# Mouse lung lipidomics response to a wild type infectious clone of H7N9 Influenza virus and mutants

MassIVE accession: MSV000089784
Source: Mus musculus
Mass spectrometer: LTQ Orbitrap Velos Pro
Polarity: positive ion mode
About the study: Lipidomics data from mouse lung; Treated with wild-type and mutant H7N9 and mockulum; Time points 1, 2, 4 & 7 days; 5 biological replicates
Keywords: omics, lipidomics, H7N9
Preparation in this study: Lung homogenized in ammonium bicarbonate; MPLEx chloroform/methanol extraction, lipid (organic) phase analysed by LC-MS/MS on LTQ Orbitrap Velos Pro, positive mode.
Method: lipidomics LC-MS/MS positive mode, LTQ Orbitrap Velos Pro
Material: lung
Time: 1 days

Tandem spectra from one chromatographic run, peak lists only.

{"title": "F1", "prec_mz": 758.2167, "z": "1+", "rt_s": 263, "data": [[139.0314,0.07],[149.0441,0.71],[167.0539,0.21],[184.0722,0.38],[221.0831,0.33],[225.0410,0.34],[239.0940,0.19],[281.0497,0.65],[285.0087,0.17],[299.0598,1.00],[341.0158,0.37],[343.7601,0.06],[344.9745,0.18],[355.0667,0.40],[359.0261,0.73],[371.0471,0.07],[415.0341,0.50],[429.0846,0.15],[556.8990,0.06],[716.7778,0.05]]}

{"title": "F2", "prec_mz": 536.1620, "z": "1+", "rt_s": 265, "data": [[149.0440,0.53],[167.0545,0.12],[221.0831,0.12],[223.0619,0.11],[239.0932,0.06],[281.0497,0.73],[299.0602,1.00],[326.9638,0.05],[341.0164,0.10],[344.9743,0.20],[359.0269,0.14],[415.0344,0.42]]}

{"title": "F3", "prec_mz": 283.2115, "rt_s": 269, "data": [[177.1165,0.06],[199.0729,1.00],[200.0485,0.06],[223.1489,0.07],[237.2257,0.04],[241.2178,0.04],[247.2394,0.18],[251.2242,0.07],[265.1334,0.83],[266.0626,0.10]]}

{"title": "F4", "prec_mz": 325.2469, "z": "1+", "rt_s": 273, "data": [[171.1240,0.04],[183.0458,0.04],[197.1117,0.08],[199.0396,0.04],[223.0202,0.05],[229.0906,0.04],[239.1964,0.05],[247.0895,0.05],[255.1854,0.05],[265.1578,0.06],[267.1824,0.13],[272.2850,0.06],[279.3042,0.11],[280.1080,0.24],[283.9266,0.08],[289.2716,0.08],[290.2697,0.27],[291.2419,0.08],[293.1655,0.18],[296.0583,0.04],[307.2504,1.00],[308.2999,0.28]]}

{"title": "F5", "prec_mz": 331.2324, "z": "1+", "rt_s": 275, "data": [[185.0816,1.00],[187.0988,0.10],[199.1166,0.22],[252.9062,0.11],[254.9504,0.05],[256.1517,0.11],[271.2555,0.04],[313.1743,0.04]]}

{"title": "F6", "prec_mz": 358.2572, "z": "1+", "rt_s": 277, "data": [[85.1188,0.19],[95.1016,0.08],[115.1307,0.07],[137.1128,0.23],[144.1620,0.04],[145.0376,0.19],[155.0617,0.58],[161.1218,0.08],[179.0676,0.15],[242.1867,0.05],[245.1592,0.08],[246.2541,0.14],[263.2640,0.04],[276.1480,0.04],[277.1903,0.07],[281.0871,0.25],[295.1631,0.39],[298.2004,0.05],[299.1685,0.58],[300.1970,0.07],[313.1503,1.00],[314.1512,0.04],[316.9854,0.04],[322.3563,0.04],[326.2576,0.08],[340.2470,0.19],[341.1966,0.28]]}

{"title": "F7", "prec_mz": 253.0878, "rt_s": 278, "data": [[137.0644,0.06],[150.8590,0.07],[193.0815,0.08],[195.0359,0.13],[207.1567,0.08],[217.2314,0.17],[221.1147,0.06],[225.1929,0.05],[235.1218,1.00],[236.0148,0.06]]}

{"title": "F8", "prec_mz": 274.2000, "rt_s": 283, "data": [[128.0699,0.06],[173.1273,0.10],[201.0155,0.08],[203.0311,1.00],[214.0834,0.07]]}

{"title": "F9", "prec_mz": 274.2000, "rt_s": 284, "data": [[203.0439,1.00],[211.2102,0.05],[229.0484,0.23],[230.9599,0.07],[242.1994,0.05],[256.2589,0.05],[257.1955,0.27]]}

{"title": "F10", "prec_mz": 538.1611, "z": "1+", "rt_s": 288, "data": [[281.0272,0.12],[282.0858,0.05],[283.0739,0.12],[493.3772,0.05],[505.1281,0.43],[520.4168,0.16],[521.1547,1.00]]}

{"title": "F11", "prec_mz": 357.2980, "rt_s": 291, "data": [[113.1374,0.13],[115.0725,0.42],[133.0292,0.25],[137.1473,0.05],[155.1809,0.11],[161.1929,0.05],[165.1787,0.04],[213.0312,0.06],[245.1300,1.00],[254.2035,0.04],[269.0874,0.04],[281.0962,0.05],[297.1261,0.05],[299.2300,0.23],[301.2328,0.05],[312.2588,0.31],[315.8519,0.13],[339.2400,0.42],[340.3051,0.09],[349.4049,0.04]]}

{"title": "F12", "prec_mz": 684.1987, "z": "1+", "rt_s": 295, "data": [[149.0441,0.26],[167.0550,0.06],[221.0830,0.37],[223.0614,0.07],[225.0418,0.27],[239.0938,0.17],[281.0493,0.10],[285.0079,0.21],[299.0600,0.12],[341.0160,0.60],[355.0675,0.55],[359.0266,1.00],[400.9828,0.09],[418.9919,0.04],[429.0865,0.26]]}

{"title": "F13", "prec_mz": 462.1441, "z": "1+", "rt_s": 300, "data": [[381.3315,0.05],[399.2472,0.15],[417.2159,0.12],[444.4339,0.15],[445.1335,1.00]]}

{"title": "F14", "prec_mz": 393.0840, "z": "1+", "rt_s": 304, "data": [[155.0258,0.10],[337.0403,1.00],[361.2580,0.05],[375.3616,0.15]]}

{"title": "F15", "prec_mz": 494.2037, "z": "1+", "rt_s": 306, "data": [[113.0029,0.11],[203.1258,0.07],[253.0767,0.06],[256.1197,0.10],[261.0828,0.16],[285.2205,0.06],[322.2586,0.10],[353.1534,0.09],[363.0945,0.08],[373.2538,0.10],[383.1183,0.06],[392.0932,0.06],[396.2157,0.06],[405.3241,0.09],[410.2298,0.09],[413.1902,0.10],[431.1388,0.51],[434.0647,0.06],[448.4643,0.41],[449.2786,1.00],[451.2800,0.10],[458.3330,0.14],[459.0919,0.10],[462.2915,0.52],[475.6541,0.14],[476.3186,0.55],[477.1657,0.25],[486.0816,0.06]]}

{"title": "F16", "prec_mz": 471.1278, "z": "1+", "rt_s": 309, "data": [[100.0549,0.14],[174.0664,0.17],[243.0305,0.07],[267.2120,0.07],[269.1071,0.17],[271.1833,0.09],[319.1903,0.09],[350.9383,0.09],[355.2218,0.08],[362.2969,0.10],[365.0940,0.10],[371.2342,0.08],[398.2477,0.29],[401.3573,0.07],[407.4883,0.14],[408.2750,0.28],[409.2458,0.10],[411.3460,0.37],[413.2838,0.26],[423.3100,0.14],[426.4550,1.00],[429.1603,0.10],[435.3421,0.07],[436.2846,0.10],[441.3672,0.09],[452.4361,0.18],[453.2520,0.51],[454.4376,0.40]]}

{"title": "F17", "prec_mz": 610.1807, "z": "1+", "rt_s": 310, "data": [[149.0441,0.17],[221.0831,0.27],[239.0934,0.14],[281.0496,0.16],[285.0082,0.30],[299.0602,0.19],[355.0681,1.00],[400.9834,0.10],[415.0354,0.11],[418.9926,0.06],[425.3241,0.11]]}

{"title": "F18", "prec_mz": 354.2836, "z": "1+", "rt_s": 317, "data": [[103.0587,1.00],[175.0447,0.88],[309.2516,0.17],[319.2263,0.08],[336.2977,0.16],[337.2247,0.40]]}

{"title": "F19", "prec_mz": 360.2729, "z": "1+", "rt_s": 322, "data": [[84.9763,0.39],[144.9539,0.47],[163.1148,0.07],[181.0818,0.17],[199.1032,0.11],[204.0645,0.04],[257.1168,0.04],[283.1274,0.64],[297.2442,0.23],[301.1649,1.00],[314.1695,0.05],[315.1569,0.32],[316.0684,0.06],[342.1816,0.17],[343.1991,0.11]]}

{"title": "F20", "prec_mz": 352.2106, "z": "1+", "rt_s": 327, "data": [[101.0595,0.05],[113.0545,0.06],[289.2049,0.23],[307.1186,1.00],[320.1723,0.04],[334.2060,0.27],[335.2162,0.07]]}

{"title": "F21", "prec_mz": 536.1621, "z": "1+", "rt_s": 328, "data": [[149.0440,0.51],[167.0543,0.12],[221.0828,0.10],[223.0621,0.11],[239.0933,0.05],[281.0497,0.70],[299.0602,1.00],[326.9646,0.05],[341.0161,0.10],[344.9742,0.22],[359.0266,0.15],[415.0343,0.42]]}

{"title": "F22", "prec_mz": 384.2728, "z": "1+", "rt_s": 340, "data": [[85.0930,0.20],[103.0456,0.75],[106.9922,0.16],[121.1014,0.25],[123.1222,0.12],[137.0428,0.11],[144.0697,0.13],[145.0807,0.12],[163.0965,0.85],[175.0926,0.47],[181.0721,0.21],[187.1895,0.21],[205.1221,0.26],[213.1028,0.12],[223.2068,0.21],[226.2084,0.11],[248.2844,0.11],[303.2132,0.17],[307.3122,0.21],[321.2007,0.33],[324.1143,0.20],[325.2070,0.44],[337.1844,0.68],[339.1730,1.00],[342.1920,0.11],[352.2874,0.24],[366.2983,0.62],[367.2755,0.28]]}

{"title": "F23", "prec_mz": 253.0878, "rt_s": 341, "data": [[97.1190,0.04],[123.1138,0.06],[137.1219,0.05],[139.1259,0.05],[141.0548,0.04],[151.1472,0.06],[177.0575,0.05],[193.1754,0.11],[195.0818,0.18],[207.1973,0.08],[209.2174,0.04],[211.0735,0.23],[217.2029,0.31],[235.1772,1.00],[236.0102,0.08]]}

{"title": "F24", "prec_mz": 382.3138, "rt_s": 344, "data": [[103.0313,1.00],[174.9895,0.60],[211.2159,0.06],[251.2003,0.07],[301.3729,0.09],[319.0959,0.17],[322.1101,0.11],[323.1618,0.11],[337.1758,0.77],[337.9806,0.04],[338.9269,0.05],[346.2841,0.05],[347.1934,0.07],[350.2350,0.07],[364.2455,0.49],[365.3468,0.15]]}

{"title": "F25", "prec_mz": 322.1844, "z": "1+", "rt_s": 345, "data": [[277.0425,1.00],[290.2220,0.11],[304.2134,0.15],[305.1535,0.06]]}

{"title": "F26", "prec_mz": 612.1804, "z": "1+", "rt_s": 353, "data": [[126.0815,0.04],[149.0440,0.31],[167.0545,0.05],[221.0827,0.28],[222.0830,0.10],[223.0793,0.13],[229.9371,0.04],[239.0936,0.16],[241.0906,0.07],[268.9932,0.05],[281.0487,0.12],[282.0510,0.07],[283.0446,0.11],[285.0082,0.37],[286.0099,0.15],[287.0052,0.27],[299.0604,0.24],[300.0603,0.09],[301.0576,0.18],[355.0678,0.61],[356.0682,0.38],[357.0654,1.00],[382.7828,0.04],[402.9803,0.14],[417.0332,0.14],[420.9948,0.09],[517.3729,0.04]]}

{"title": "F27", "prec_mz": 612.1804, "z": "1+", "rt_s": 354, "data": [[221.1796,0.08],[283.0777,0.06],[355.0667,0.58],[356.0198,0.41],[357.0324,1.00],[371.0585,0.06],[373.1491,0.05],[427.3764,0.14],[549.4424,0.10],[567.3051,0.05],[579.1974,0.11],[580.0738,0.04],[594.5133,0.18],[595.3378,0.06]]}

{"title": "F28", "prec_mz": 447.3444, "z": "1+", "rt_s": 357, "data": [[85.0660,0.13],[99.0526,0.15],[141.0583,0.87],[149.0413,0.09],[167.0938,0.05],[288.3104,0.12],[289.1575,1.00],[289.9387,0.04],[307.1320,0.42],[316.1243,0.07],[344.2507,0.04],[348.3103,0.04],[384.3482,0.08],[387.3056,0.10],[389.3187,0.06],[402.2278,0.17],[415.3976,0.04],[429.2971,0.40],[430.1974,0.16],[431.1190,0.72],[432.1884,0.05]]}

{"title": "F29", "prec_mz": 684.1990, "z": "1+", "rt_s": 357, "data": [[149.0441,0.33],[167.0547,0.06],[221.0832,0.37],[223.0614,0.04],[225.0416,0.28],[239.0937,0.19],[281.0497,0.10],[285.0081,0.22],[299.0603,0.18],[341.0164,0.64],[355.0685,0.63],[359.0268,1.00],[400.9828,0.10],[429.0866,0.38],[474.9997,0.04]]}

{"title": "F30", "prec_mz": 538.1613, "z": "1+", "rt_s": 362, "data": [[147.0644,0.04],[149.0440,0.79],[150.0426,0.12],[151.0404,0.20],[167.0545,0.19],[169.0520,0.06],[221.0837,0.11],[223.0629,0.12],[225.0583,0.06],[239.0929,0.07],[281.0493,0.66],[282.0506,0.23],[283.0468,0.74],[299.0603,0.89],[300.0608,0.41],[301.0569,1.00],[328.9589,0.07],[341.0176,0.05],[343.0141,0.09],[344.9731,0.10],[345.9774,0.09],[346.9724,0.28],[360.0251,0.06],[361.0240,0.21],[415.0364,0.11],[416.0358,0.11],[417.0328,0.86],[505.0996,0.06]]}

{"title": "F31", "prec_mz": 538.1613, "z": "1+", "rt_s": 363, "data": [[280.9995,0.10],[282.0489,0.06],[282.9806,0.12],[505.0494,0.40],[521.1082,1.00]]}

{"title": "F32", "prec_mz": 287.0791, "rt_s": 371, "data": [[137.0478,0.04],[159.0734,0.04],[177.0231,1.00],[187.1982,0.05],[193.0816,0.04],[205.0926,0.12],[225.0132,0.06],[227.1169,0.19],[231.1184,0.09],[241.2476,0.08],[242.1105,0.05],[243.2007,0.06],[244.2056,0.04],[246.1718,0.05],[251.0994,0.06],[255.1976,0.05]]}

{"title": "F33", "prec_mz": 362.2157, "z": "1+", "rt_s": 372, "data": [[99.1386,0.41],[148.9860,0.18],[247.0244,1.00],[265.1633,0.23],[303.1366,0.08],[305.1810,0.05],[318.2360,0.08],[320.2107,0.04],[331.2676,0.10],[345.2556,0.44],[346.1893,0.11]]}

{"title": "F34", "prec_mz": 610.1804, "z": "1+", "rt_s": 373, "data": [[149.0442,0.17],[221.0831,0.28],[239.0934,0.15],[281.0495,0.15],[285.0083,0.31],[299.0602,0.21],[344.9745,0.05],[355.0681,1.00],[400.9830,0.10],[415.0343,0.09],[418.9936,0.08],[425.3240,0.11]]}

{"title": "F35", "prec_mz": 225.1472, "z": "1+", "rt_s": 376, "data": [[111.1435,0.06],[151.0641,0.10],[153.0995,0.06],[161.1613,0.07],[165.1041,0.08],[169.0929,0.05],[179.0981,0.13],[183.0918,0.05],[189.1333,0.17],[192.9988,0.04],[197.2358,0.07],[207.0878,1.00],[208.1227,0.05]]}

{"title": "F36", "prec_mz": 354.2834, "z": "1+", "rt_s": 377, "data": [[103.0365,1.00],[175.0579,0.71],[309.2516,0.09],[336.3007,0.14],[337.2736,0.39]]}

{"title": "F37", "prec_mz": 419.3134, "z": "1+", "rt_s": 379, "data": [[127.1271,0.50],[149.0814,0.16],[247.0517,0.04],[265.3058,0.09],[275.1284,1.00],[279.2359,0.05],[293.2546,0.41],[298.1680,0.05],[355.1765,0.07],[356.2033,0.07],[374.2545,0.22],[387.3010,0.18],[401.3249,0.29],[402.2925,0.11]]}

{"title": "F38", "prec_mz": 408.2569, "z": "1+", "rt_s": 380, "data": [[97.1301,0.14],[99.0847,0.07],[101.0583,0.05],[113.0899,0.10],[115.1441,0.06],[123.1553,0.10],[139.1813,0.05],[251.1571,0.07],[274.0221,0.04],[276.1092,0.05],[278.2138,0.15],[279.1122,0.08],[311.3109,0.09],[327.1561,0.16],[334.3331,0.06],[337.1938,0.08],[345.1312,0.59],[348.2770,0.07],[349.1460,0.13],[363.2414,1.00],[364.2900,0.12],[366.8229,0.05],[372.3697,0.04],[373.2332,0.10],[376.3381,0.04],[390.2148,0.99],[391.3087,0.08]]}

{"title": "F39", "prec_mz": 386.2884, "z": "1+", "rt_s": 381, "data": [[85.0685,0.08],[100.1395,0.09],[109.0766,0.12],[145.0378,0.09],[163.0501,0.04],[165.0766,0.15],[183.1315,0.36],[207.2094,0.07],[225.1617,0.09],[241.1901,0.04],[252.7964,0.04],[256.2099,0.07],[281.1047,0.08],[297.2010,0.05],[305.2728,0.08],[309.0980,0.15],[323.2748,0.32],[327.2764,0.41],[328.2093,0.06],[329.2872,0.07],[340.1145,0.05],[341.1401,1.00],[344.0464,0.07],[350.0905,0.05],[354.1993,0.05],[368.2280,0.33],[369.1897,0.24]]}

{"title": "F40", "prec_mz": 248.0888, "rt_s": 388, "data": [[188.0492,0.06],[203.1134,0.10],[204.1117,0.16],[205.0632,1.00],[205.9166,0.07],[211.8788,0.12],[230.2308,0.14],[231.2091,0.17]]}

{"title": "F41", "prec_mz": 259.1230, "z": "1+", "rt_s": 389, "data": [[133.1653,0.05],[135.0350,0.05],[137.1284,0.08],[147.0573,0.12],[149.0887,0.05],[159.0390,0.11],[163.0822,0.05],[171.1118,0.07],[183.0389,0.06],[185.1357,0.12],[190.0806,0.08],[191.0466,0.13],[199.0533,0.15],[201.0735,0.14],[202.2063,0.06],[203.0435,0.53],[214.0794,0.19],[215.1103,0.13],[217.2655,0.14],[217.9337,0.17],[225.0903,0.08],[226.1657,0.09],[227.1806,0.36],[240.2173,0.12],[241.2537,1.00],[242.1002,0.28]]}

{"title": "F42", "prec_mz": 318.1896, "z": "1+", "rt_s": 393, "data": [[113.0139,0.19],[255.2374,0.06],[273.1962,0.06],[300.2974,0.14],[301.1248,1.00],[302.0916,0.05]]}

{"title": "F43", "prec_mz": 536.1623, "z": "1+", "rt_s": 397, "data": [[149.0439,0.63],[167.0543,0.13],[184.0718,0.06],[221.0828,0.13],[223.0620,0.10],[225.0414,0.08],[239.0933,0.06],[281.0494,0.71],[299.0599,1.00],[326.9642,0.09],[341.0153,0.09],[344.9740,0.34],[359.0263,0.12],[415.0340,0.17]]}

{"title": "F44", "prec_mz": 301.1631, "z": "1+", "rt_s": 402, "data": [[240.2306,1.00],[245.0560,0.04],[251.0330,0.07],[258.8976,0.06],[283.0757,0.11],[283.2043,0.06],[299.1070,0.12]]}

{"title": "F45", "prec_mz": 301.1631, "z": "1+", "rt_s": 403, "data": [[189.1038,0.09],[199.1520,0.05],[201.1793,0.04],[231.1979,0.06],[240.2480,1.00],[241.1485,0.16],[242.9684,0.06],[245.1689,0.13],[255.2600,0.10],[256.2105,0.36],[256.9490,0.10],[259.1913,0.07],[260.0256,0.08],[265.2314,0.11],[269.2402,0.10],[273.1978,0.05],[283.3082,0.50],[284.2849,0.13]]}

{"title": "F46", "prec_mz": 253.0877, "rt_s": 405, "data": [[137.1164,0.09],[139.0482,0.06],[151.1831,0.10],[165.1260,0.07],[175.1692,0.06],[179.2037,0.07],[193.1639,0.12],[195.1660,0.15],[197.1178,0.13],[211.1786,0.30],[212.0220,0.05],[217.1800,0.19],[225.1527,0.08],[235.1975,1.00],[236.2522,0.09]]}

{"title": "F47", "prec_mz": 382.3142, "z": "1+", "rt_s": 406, "data": [[103.0756,1.00],[163.1269,0.06],[175.1225,0.62],[224.2192,0.05],[283.2322,0.05],[311.0385,0.05],[319.3110,0.13],[322.1973,0.17],[323.2137,0.12],[324.2836,0.07],[327.1184,0.05],[337.3227,0.72],[338.6628,0.06],[339.2661,0.08],[346.3220,0.08],[347.3476,0.10],[350.2630,0.07],[364.3024,0.57],[365.3152,0.39]]}

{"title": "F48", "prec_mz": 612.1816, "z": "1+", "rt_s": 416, "data": [[149.0437,0.25],[151.0404,0.04],[167.0550,0.04],[221.0830,0.36],[222.0830,0.08],[223.0798,0.12],[239.0929,0.16],[241.0922,0.06],[281.0496,0.12],[282.0501,0.06],[283.0459,0.09],[285.0079,0.29],[286.0076,0.09],[287.0054,0.22],[299.0601,0.17],[301.0576,0.17],[344.9789,0.05],[355.0677,0.56],[356.0685,0.39],[357.0655,1.00],[400.9796,0.05],[401.9927,0.04],[402.9802,0.14],[417.0348,0.13],[419.9926,0.04],[420.9912,0.07],[422.9995,0.08],[556.0956,0.12]]}

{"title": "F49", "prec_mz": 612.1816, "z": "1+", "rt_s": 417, "data": [[221.1013,0.04],[281.0211,0.06],[283.0225,0.04],[355.0600,0.67],[356.0464,0.44],[357.0696,1.00],[371.1407,0.04],[416.9100,0.04],[425.3759,0.04],[427.3820,0.09],[549.2449,0.11],[556.1962,0.24],[567.2434,0.15],[579.2335,0.10],[594.4467,0.17],[595.3575,0.08]]}

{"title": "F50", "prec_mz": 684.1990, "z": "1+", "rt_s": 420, "data": [[149.0438,0.26],[221.0826,0.34],[223.0619,0.05],[225.0415,0.30],[239.0934,0.19],[281.0491,0.10],[285.0076,0.20],[299.0597,0.14],[341.0157,0.63],[355.0676,0.54],[359.0266,1.00],[400.9830,0.12],[418.9896,0.05],[429.0862,0.31],[475.0044,0.05]]}

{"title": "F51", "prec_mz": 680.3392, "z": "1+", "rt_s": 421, "data": [[116.0697,0.04],[128.0699,0.13],[185.1269,0.13],[187.1430,0.29],[216.1693,1.00],[548.2535,0.07],[680.3392,0.43]]}
